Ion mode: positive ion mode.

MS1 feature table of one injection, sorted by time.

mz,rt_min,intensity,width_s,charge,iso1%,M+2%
128.951,5.15,3.8e1,4,-,-,-
102.018,5.15,1.6e1,5,-,-,-
655.138,5.17,5.8e1,6,-,-,-
112.016,5.17,1.6e1,6,-,-,-
112.964,5.17,1.5e1,3,-,-,-
141.958,5.18,3.2e1,3,-,-,-
640.132,5.18,2.6e1,6,-,-,-
130.010,5.18,2.0e1,5,-,-,-
110.020,5.18,1.5e1,13,-,-,-
607.112,5.18,3.2e1,4,-,-,-
158.003,5.19,3.9e1,21,-,-,-
154.987,5.19,1.5e1,6,-,-,-
503.157,5.20,6.8e1,3,-,-,-
271.046,5.20,6.5e1,3,-,-,-
565.119,5.20,1.8e1,4,-,-,-
520.158,5.21,2.9e1,4,-,-,-
463.080,5.22,1.7e1,3,-,-,-
393.165,5.23,5.1e1,3,-,-,-
761.198,5.23,4.7e1,4,-,-,-
105.038,5.23,2.7e1,3,-,-,-
112.019,5.23,1.7e1,5,-,-,-
149.023,5.26,2.1e1,4,-,-,-
102.019,5.26,1.6e1,8,-,-,-
177.053,5.27,1.3e1,4,-,-,-
588.033,5.28,7.5e1,3,-,-,-
1530.142,5.29,5.4e1,3,-,-,-
989.161,5.29,6.8e1,3,-,-,-
354.074,5.29,6.7e1,4,-,-,-
1041.081,5.29,4.8e1,3,-,-,-
401.132,5.29,3.8e1,3,-,-,-
1478.244,5.29,3.8e1,3,-,-,-
755.117,5.29,3.3e1,3,-,-,-
525.085,5.30,6.6e1,5,1,35,-
1007.154,5.30,4.7e1,2,-,-,-
1499.223,5.30,2.1e1,3,-,-,-
498.064,5.30,1.5e1,4,-,-,-
1009.096,5.31,5.9e1,3,-,-,-
689.159,5.32,1.4e1,2,-,-,-
214.175,5.33,6.2e1,3,-,-,-
507.077,5.33,4.5e1,4,-,-,-
301.059,5.34,4.6e1,4,-,-,-
800.094,5.34,5.7e1,5,-,-,-
417.231,5.34,2.2e1,4,-,-,-
763.328,5.35,2.4e1,2,-,-,-
137.097,5.35,2.3e1,4,-,-,-
115.968,5.36,1.7e1,3,-,-,-
111.990,5.36,1.6e1,8,-,-,-
102.016,5.37,1.7e1,3,-,-,-
785.116,5.40,6.3e1,5,-,-,-
520.188,5.40,3.6e1,5,-,-,-
141.962,5.42,3.9e1,11,-,-,-
158.005,5.43,3.2e1,7,-,-,-
111.985,5.43,1.5e1,5,-,-,-
110.019,5.44,1.6e1,9,-,-,-
149.025,5.45,1.8e1,3,-,-,-
491.088,5.46,5.7e1,3,-,-,-
283.145,5.47,2.7e1,3,-,-,-
744.148,5.50,7.7e1,3,-,-,-
833.176,5.50,5.3e1,5,-,-,-
113.968,5.51,5.3e1,16,-,-,-
340.069,5.51,1.5e1,2,-,-,-
158.001,5.51,4.5e1,10,-,-,-
401.139,5.51,1.9e1,4,-,-,-
112.020,5.51,1.9e1,3,-,-,-
331.064,5.52,6.2e1,4,-,-,-
773.157,5.52,4.4e1,4,-,-,-
712.161,5.53,1.4e1,5,-,-,-
681.144,5.54,2.3e1,4,-,-,-
717.136,5.56,2.9e1,4,-,-,-
785.150,5.56,1.3e1,5,-,-,-
823.313,5.56,1.2e1,5,-,-,-
128.955,5.56,4.8e1,20,-,-,-
557.130,5.56,4.7e1,4,-,-,-
803.175,5.56,4.5e1,4,-,-,-
511.145,5.56,3.0e1,4,-,-,-
799.120,5.56,1.5e1,6,-,-,-
492.098,5.56,1.3e1,4,-,-,-
635.230,5.57,1.8e1,3,-,-,-
317.229,5.58,5.3e1,3,-,-,-
595.252,5.58,4.3e1,4,-,-,-
186.954,5.60,3.5e1,25,-,-,-
177.050,5.61,1.3e1,3,-,-,-
110.022,5.64,1.5e1,7,-,-,-
493.095,5.65,5.4e1,6,-,-,-
130.969,5.66,5.4e1,55,-,-,-
177.056,5.67,1.3e1,4,-,-,-
769.122,5.67,3.8e1,6,-,-,-
773.209,5.67,2.3e1,2,-,-,-
112.021,5.67,1.9e1,5,-,-,-
102.020,5.69,1.8e1,3,-,-,-
112.962,5.69,1.3e1,6,-,-,-
739.124,5.70,6.4e1,2,-,-,-
115.968,5.71,1.9e1,3,-,-,-
130.011,5.71,1.6e1,9,-,-,-
401.133,5.71,1.6e1,5,-,-,-
711.141,5.72,3.2e1,4,-,-,-
515.215,5.72,2.1e1,4,-,-,-
213.145,5.77,3.0e1,3,-,-,-
331.188,5.78,1.4e1,4,-,-,-
171.988,5.79,1.6e1,4,-,-,-
110.025,5.80,1.4e1,7,-,-,-
186.958,5.81,2.6e1,6,-,-,-
100.512,5.81,1.4e1,7,-,-,-
1318.179,5.81,1.4e1,4,-,-,-
158.005,5.82,3.1e1,6,-,-,-
102.020,5.82,1.4e1,4,-,-,-
1301.099,5.84,1.7e1,4,-,-,-
141.958,5.85,3.4e1,6,-,-,-
1428.739,5.85,1.6e1,3,-,-,-
102.016,5.89,1.7e1,5,-,-,-
110.020,5.89,1.6e1,11,-,-,-
139.040,5.89,6.4e1,3,-,-,-
121.032,5.89,3.9e1,3,-,-,-
775.142,5.89,3.3e1,3,-,-,-
493.090,5.89,1.9e1,4,-,-,-
1025.634,5.93,2.5e1,5,-,-,-
341.120,5.94,3.9e1,4,-,-,-
1048.289,5.94,3.7e1,5,-,-,-
689.152,5.95,4.6e1,4,-,-,-
1141.118,5.95,2.0e1,4,-,-,-
745.131,5.97,4.1e1,4,-,-,-
687.137,5.98,5.6e1,3,-,-,-
111.986,5.98,2.5e1,11,-,-,-
112.018,5.99,2.8e1,19,-,-,-
746.144,5.99,1.9e1,3,-,-,-
493.100,5.99,1.5e1,9,-,-,-
111.022,6.00,5.5e1,45,-,-,-
141.963,6.00,3.6e1,11,-,-,-
186.959,6.00,3.8e1,8,-,-,-
128.951,6.01,4.6e1,6,-,-,-
115.969,6.01,1.7e1,9,-,-,-
110.025,6.03,1.4e1,5,-,-,-
631.115,6.04,7.0e1,4,-,-,-
158.004,6.04,3.7e1,7,-,-,-
169.973,6.05,1.4e1,5,-,-,-
111.023,6.05,4.3e1,4,-,-,-
701.136,6.05,2.4e1,5,-,-,-
353.070,6.06,3.1e1,5,-,-,-
673.186,6.06,1.7e1,2,-,-,-
775.135,6.07,6.3e1,4,-,-,-
527.123,6.09,4.9e1,3,-,-,-
331.066,6.10,3.0e1,7,-,-,-
171.994,6.10,1.4e1,3,-,-,-
331.059,6.11,3.9e1,7,-,-,-
110.020,6.11,1.7e1,6,-,-,-
671.146,6.11,5.4e1,4,1,51,-
629.079,6.13,6.9e1,3,-,-,-
711.121,6.13,2.6e1,3,-,-,-
325.089,6.15,3.2e1,2,-,-,-
817.153,6.16,2.9e1,5,-,-,-
1462.143,6.16,1.6e1,4,-,-,-
111.980,6.16,1.4e1,4,-,-,-
102.016,6.18,1.6e1,11,-,-,-
478.112,6.22,1.9e1,3,-,-,-
111.022,6.22,6.0e1,16,-,-,-
342.295,6.23,7.7e1,4,-,-,-
557.124,6.23,7.6e1,5,-,-,-
643.112,6.23,3.6e1,4,-,-,-
110.023,6.24,2.2e1,16,-,-,-
112.020,6.25,2.8e1,20,-,-,-
130.013,6.27,2.2e1,7,-,-,-
288.050,6.28,3.8e1,3,-,-,-
111.985,6.28,1.7e1,7,-,-,-
1460.152,6.28,1.2e1,5,-,-,-
128.952,6.30,4.9e1,22,-,-,-
331.070,6.30,2.9e1,6,-,-,-
100.511,6.30,1.4e1,8,-,-,-
112.963,6.31,1.4e1,3,-,-,-
179.141,6.32,3.2e1,3,-,-,-
613.109,6.33,6.2e1,3,-,-,-
430.102,6.33,4.3e1,4,-,-,-
283.233,6.33,2.9e1,4,-,-,-
463.267,6.33,2.0e1,4,-,-,-
1460.950,6.33,1.3e1,3,-,-,-
669.130,6.34,7.7e1,4,-,-,-
1278.868,6.36,1.3e1,4,-,-,-
478.114,6.37,3.9e1,3,-,-,-
479.116,6.37,2.1e1,4,-,-,-
141.961,6.38,4.0e1,23,-,-,-
112.017,6.38,2.8e1,15,-,-,-
919.179,6.38,1.6e1,3,-,-,-
778.162,6.40,5.0e1,3,1,51,-
521.225,6.40,2.5e1,4,-,-,-
114.971,6.40,1.2e1,5,-,-,-
600.299,6.41,3.5e1,3,-,-,-
817.136,6.41,3.4e1,3,-,-,-
825.225,6.41,3.3e1,3,-,-,-
281.216,6.42,4.8e1,4,-,-,-
102.017,6.42,1.4e1,6,-,-,-
605.256,6.43,1.6e1,3,-,-,-
111.988,6.44,1.7e1,9,-,-,-
115.966,6.44,1.5e1,8,-,-,-
269.135,6.45,1.9e1,4,-,-,-
186.952,6.46,3.4e1,5,-,-,-
730.159,6.46,3.0e1,3,-,-,-
110.019,6.46,1.6e1,9,-,-,-
669.130,6.48,5.0e1,5,-,-,-
166.082,6.48,3.4e1,3,-,-,-
112.959,6.48,1.4e1,9,-,-,-
128.955,6.51,5.3e1,4,-,-,-
